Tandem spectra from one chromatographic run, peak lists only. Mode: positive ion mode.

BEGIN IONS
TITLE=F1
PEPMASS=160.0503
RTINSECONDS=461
130.0359 999
143.0461 409
115.0240 350
160.0502 343
132.0517 320
117.0265 173
142.0374 133
131.0419 80
120.0234 39
116.0294 37
118.0310 37
144.0514 34
129.0298 34
91.0194 32
END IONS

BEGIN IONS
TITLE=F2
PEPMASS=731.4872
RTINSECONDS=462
194.9816 999
648.5563 165
649.5583 145
537.4847 123
731.4877 110
538.4883 62
283.2477 42
195.9860 35
196.9835 30
370.3251 28
539.4933 26
650.5544 23
559.4614 22
105.0369 21
END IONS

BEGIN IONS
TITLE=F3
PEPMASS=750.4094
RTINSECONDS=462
709.3819 999
711.3812 558
710.3854 518
712.3866 169
198.9528 136
195.1167 42
693.3559 34
713.3878 30
194.9803 29
216.9672 29
END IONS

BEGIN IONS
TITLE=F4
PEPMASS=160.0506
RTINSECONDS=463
130.0365 999
160.0506 299
143.0454 254
132.0520 219
117.0273 157
115.0225 95
158.0335 54
142.0360 50
103.0207 43
118.0336 39
131.0409 39
120.0213 24
129.0289 23
133.0244 23
END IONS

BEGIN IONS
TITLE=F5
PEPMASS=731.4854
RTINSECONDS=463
194.9815 999
648.5533 129
537.4854 120
731.4854 109
538.4889 79
649.5574 45
297.2626 33
283.2476 31
559.4707 26
196.9851 25
95.0525 22
195.9817 21
728.5185 20
END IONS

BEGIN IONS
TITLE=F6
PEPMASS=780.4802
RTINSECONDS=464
780.4812 999
456.2635 75
535.4689 42
198.9537 41
400.2035 38
536.4724 26
512.3172 25
301.0471 25
344.1333 24
777.5073 22
777.5683 21
105.0357 21
480.1951 20
356.0575 20
147.0897 19
462.1829 19
495.2602 19
END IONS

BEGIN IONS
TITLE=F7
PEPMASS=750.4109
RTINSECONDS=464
709.3834 999
711.3832 551
710.3857 492
712.3813 161
198.9530 124
713.3824 30
283.2517 26
122.0670 25
195.1141 25
105.0374 21
194.9789 20
END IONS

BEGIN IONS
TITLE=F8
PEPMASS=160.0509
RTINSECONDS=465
130.0360 999
160.0506 375
143.0451 321
132.0529 205
131.0399 181
117.0267 162
115.0244 159
142.0386 68
103.0220 54
133.0235 39
105.0364 37
120.0281 32
144.0441 32
END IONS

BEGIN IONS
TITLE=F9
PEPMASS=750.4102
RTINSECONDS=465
709.3823 999
711.3831 580
710.3854 525
712.3845 229
198.9544 144
713.3964 38
195.1152 31
693.3568 30
105.0369 26
122.0665 24
437.1883 21
750.4055 21
END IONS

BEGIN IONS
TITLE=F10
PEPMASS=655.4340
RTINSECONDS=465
460.2916 999
655.4337 792
461.2953 377
445.2672 336
244.1134 298
283.2507 220
297.2669 208
311.2818 159
446.2640 90
245.0991 81
462.2992 81
269.2298 66
255.2140 61
537.4890 57
298.2664 53
495.2825 48
312.2910 46
217.1123 42
END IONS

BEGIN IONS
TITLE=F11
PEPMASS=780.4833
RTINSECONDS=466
780.4821 999
535.4626 52
198.9527 51
355.0577 49
299.0523 34
456.2616 28
734.4957 28
300.0498 26
777.5174 25
359.0204 24
344.1286 23
400.2085 23
END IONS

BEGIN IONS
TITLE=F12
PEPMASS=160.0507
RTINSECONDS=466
130.0364 999
143.0458 349
132.0524 333
160.0500 268
115.0231 241
117.0268 163
103.0217 68
131.0415 59
142.0358 52
158.0341 51
118.0309 35
91.0204 29
116.0165 26
END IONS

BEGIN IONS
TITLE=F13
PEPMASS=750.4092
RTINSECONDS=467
709.3830 999
711.3823 683
710.3846 639
712.3858 264
198.9533 121
713.3862 47
693.3559 36
216.9663 27
195.1163 26
194.9832 25
750.4062 23
END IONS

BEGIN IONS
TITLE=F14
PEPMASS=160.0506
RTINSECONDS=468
130.0363 999
160.0509 543
143.0456 451
115.0235 301
132.0516 232
117.0273 160
131.0421 84
158.0351 78
120.0220 62
118.0350 48
105.0376 47
128.0232 47
103.0206 40
142.0418 39
133.0563 34
END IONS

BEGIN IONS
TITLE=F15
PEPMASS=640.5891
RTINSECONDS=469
283.2490 999
255.2156 437
311.2809 425
640.5855 285
284.2540 216
312.2828 164
437.1864 57
285.2536 53
256.2153 48
107.9360 42
80.9111 34
123.0888 34
END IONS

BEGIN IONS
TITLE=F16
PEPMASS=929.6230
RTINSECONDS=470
929.6238 999
645.3518 96
687.3902 29
688.4019 23
646.3555 16
617.3096 15
END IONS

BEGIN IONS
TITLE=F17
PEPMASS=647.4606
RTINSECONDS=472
647.4587 999
608.4185 310
347.1689 213
441.2867 114
147.0913 91
348.1709 62
291.1046 58
244.1129 56
609.4243 45
194.9776 45
524.4740 44
403.2272 43
385.2264 41
609.3519 36
645.5136 36
591.3948 35
645.3152 35
442.2880 31
END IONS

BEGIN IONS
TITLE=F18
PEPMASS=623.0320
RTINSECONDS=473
540.0041 999
623.0323 757
477.9854 388
558.0142 347
475.9889 258
393.9610 256
455.9836 181
413.9695 158
415.9651 149
351.9497 123
541.0063 116
331.9424 101
289.9286 90
457.9777 68
353.9460 56
287.9347 51
125.9624 50
291.9262 48
END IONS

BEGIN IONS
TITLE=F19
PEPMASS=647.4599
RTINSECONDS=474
647.4592 999
608.4226 285
441.2857 241
347.1644 223
442.2915 103
291.1008 87
147.0896 83
609.4274 79
244.1112 73
348.1725 62
645.5049 53
591.3886 49
235.0354 42
189.1413 35
END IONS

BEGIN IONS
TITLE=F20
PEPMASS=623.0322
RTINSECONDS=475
540.0045 999
623.0320 881
477.9847 408
558.0132 339
393.9621 258
475.9891 242
455.9816 239
413.9714 223
415.9657 164
331.9439 140
351.9488 120
541.0070 113
289.9304 100
457.9774 76
269.9225 63
290.9133 54
373.9563 51
333.9399 49
END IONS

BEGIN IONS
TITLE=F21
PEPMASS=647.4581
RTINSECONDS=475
647.4596 999
347.1664 157
608.4221 107
441.2882 103
291.1019 76
147.0879 52
609.4201 50
244.1126 45
585.5386 36
442.2917 31
592.3983 31
645.3181 28
423.2092 27
507.4303 26
348.1674 24
189.1424 23
292.1004 22
161.1093 22
END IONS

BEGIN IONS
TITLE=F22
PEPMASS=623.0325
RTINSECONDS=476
540.0034 999
623.0308 767
477.9852 464
558.0153 355
475.9891 283
393.9625 224
455.9827 209
413.9686 160
415.9638 145
331.9438 129
541.0089 112
289.9277 99
290.9126 74
457.9805 72
351.9491 70
125.9614 54
291.9250 52
287.9344 46
END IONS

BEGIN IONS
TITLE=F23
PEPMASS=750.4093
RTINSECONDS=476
709.3820 999
711.3823 578
710.3856 486
712.3855 212
198.9533 46
713.3915 42
283.2495 34
693.3562 29
END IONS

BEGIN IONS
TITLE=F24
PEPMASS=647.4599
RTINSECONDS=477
647.4592 999
441.2848 174
347.1648 171
608.4178 158
291.1012 97
442.2869 85
609.4227 69
244.1125 53
189.1407 47
235.0331 47
348.1717 45
147.0902 32
403.2292 31
645.5564 31
591.4127 29
645.3257 27
645.4799 24
592.3934 21
END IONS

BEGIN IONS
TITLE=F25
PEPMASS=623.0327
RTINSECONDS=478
540.0036 999
623.0320 894
477.9836 414
558.0145 371
393.9622 270
455.9814 257
475.9911 233
415.9688 171
331.9417 149
413.9695 146
541.0042 114
351.9481 98
289.9315 84
353.9454 74
287.9341 65
457.9774 54
274.9185 54
478.9873 52
END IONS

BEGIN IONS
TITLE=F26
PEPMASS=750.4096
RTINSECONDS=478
709.3810 999
711.3813 574
710.3858 465
712.3854 214
283.2499 95
311.2834 63
713.3849 29
693.3536 26
198.9518 25
312.2866 21
END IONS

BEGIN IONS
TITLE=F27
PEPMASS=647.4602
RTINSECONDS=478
647.4583 999
441.2838 172
347.1680 135
147.0901 70
291.1023 69
348.1695 61
442.2899 53
608.4178 42
403.2306 39
645.3260 37
244.1111 33
591.3865 32
437.1839 28
592.3956 24
END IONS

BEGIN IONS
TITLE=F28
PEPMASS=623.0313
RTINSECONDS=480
540.0032 999
623.0309 773
477.9854 375
558.0138 365
455.9839 214
393.9627 198
475.9887 197
415.9638 141
331.9424 136
413.9700 111
541.0054 95
351.9507 82
289.9289 74
457.9789 56
290.9130 53
353.9453 51
478.9796 49
559.0178 49
END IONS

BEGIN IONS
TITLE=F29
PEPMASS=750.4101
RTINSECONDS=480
709.3822 999
711.3812 537
710.3859 518
712.3862 203
311.2816 185
283.2497 167
312.2852 54
198.9538 46
713.3826 41
693.3500 33
284.2526 28
695.3493 21
748.5864 21
END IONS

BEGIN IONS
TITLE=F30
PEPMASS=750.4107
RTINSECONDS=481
709.3829 999
711.3827 578
710.3862 536
283.2498 350
311.2820 341
712.3853 218
312.2868 81
284.2534 72
198.9531 61
713.3837 56
748.5739 55
693.3492 22
END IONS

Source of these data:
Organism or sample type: Staphylococcus sp.
Instrument: impact HD
Preparation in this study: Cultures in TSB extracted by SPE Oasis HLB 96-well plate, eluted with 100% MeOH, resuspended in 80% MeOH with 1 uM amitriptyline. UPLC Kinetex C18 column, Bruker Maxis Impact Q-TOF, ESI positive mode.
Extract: SPE HLB, 100% MeOH elution
Setting: human skin isolate
Medium: TSB
Material: culture extract of skin isolate
Study: Human Skin Microbiome Isolates
Accession: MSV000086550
